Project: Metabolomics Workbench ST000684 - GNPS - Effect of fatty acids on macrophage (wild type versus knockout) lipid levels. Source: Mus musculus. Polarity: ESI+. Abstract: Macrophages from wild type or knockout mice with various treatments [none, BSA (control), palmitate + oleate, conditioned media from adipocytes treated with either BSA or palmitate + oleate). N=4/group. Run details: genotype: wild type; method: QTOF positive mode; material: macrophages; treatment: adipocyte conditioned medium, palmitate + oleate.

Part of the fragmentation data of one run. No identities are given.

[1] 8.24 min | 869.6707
big peaks (20-100%):
869.677
mid-size peaks (5-20%):
684.602
small peaks (0-5%):
59.063	102.128	184.075	301.138	530.433	590.527	591.487	591.522	683.597	685.609	774.325	809.505	811.668

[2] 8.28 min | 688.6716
big peaks (20-100%):
341.306	653.555	671.566	688.663
mid-size peaks (5-20%):
59.064	149.026	313.248	387.276	387.294	392.287	393.294	653.438	671.536
small peaks (0-5%):
203.178	279.155	295.248	391.284	503.287

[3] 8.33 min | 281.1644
big peaks (20-100%):
149.023	150.026	151.028	281.165
mid-size peaks (5-20%):
121.030	206.089	207.092
small peaks (0-5%):
65.040	93.033	122.031	123.032	197.107	205.088

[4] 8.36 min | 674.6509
big peaks (20-100%):
389.303	390.310	391.309	639.589	657.580
mid-size peaks (5-20%):
297.259	313.275	315.267	316.272	341.304	342.309	387.309	416.324	417.338	656.572
small peaks (0-5%):
203.182	311.240	345.272

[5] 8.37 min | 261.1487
big peaks (20-100%):
98.976	99.979	201.019
mid-size peaks (5-20%):
88.113	140.002	140.999	159.000	159.034	160.003	160.039	191.081	200.056	201.078	203.113	219.143	244.124
small peaks (0-5%):
67.057	220.067

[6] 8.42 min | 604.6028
big peaks (20-100%):
264.269	604.595
mid-size peaks (5-20%):
282.279	586.593
small peaks (0-5%):
252.268	340.358	574.587	602.670

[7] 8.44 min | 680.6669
big peaks (20-100%):
663.455	680.666
mid-size peaks (5-20%):
59.063	495.268	551.329	607.387
small peaks (0-5%):
264.267	381.299	409.327	439.204	512.262	565.517	575.502	604.602	622.615	645.561	663.619	664.450

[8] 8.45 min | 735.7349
big peaks (20-100%):
88.113	630.619	735.733
mid-size peaks (5-20%):
648.627
small peaks (0-5%):
184.073	185.076	264.266	282.280	550.496	612.607	653.552	733.382

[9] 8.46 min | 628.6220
big peaks (20-100%):
593.549	628.617
mid-size peaks (5-20%):
313.273	327.293	341.305	355.319	611.572
small peaks (0-5%):
239.235	342.299	350.341	383.314	411.343	467.409	580.608	610.598	611.476	611.538	626.582

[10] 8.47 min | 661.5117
big peaks (20-100%):
661.516
small peaks (0-5%):
254.280	301.142	377.302	383.146	389.286	389.301	390.305	418.341	563.533	587.581	588.556	588.580	603.535	643.575	643.613	644.539	644.565

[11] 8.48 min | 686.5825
big peaks (20-100%):
391.282	686.588
mid-size peaks (5-20%):
149.023	279.159
small peaks (0-5%):
113.133	167.035	205.086	261.150	385.331	408.308	430.321	604.531	613.573	635.400	651.410	651.588	668.651	669.560

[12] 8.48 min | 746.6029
big peaks (20-100%):
746.597
mid-size peaks (5-20%):
430.335	605.545
small peaks (0-5%):
88.113	184.073	606.553	631.573	645.530	645.563	645.603	648.489	686.441	686.565	686.584	703.493	711.637	728.589	729.691
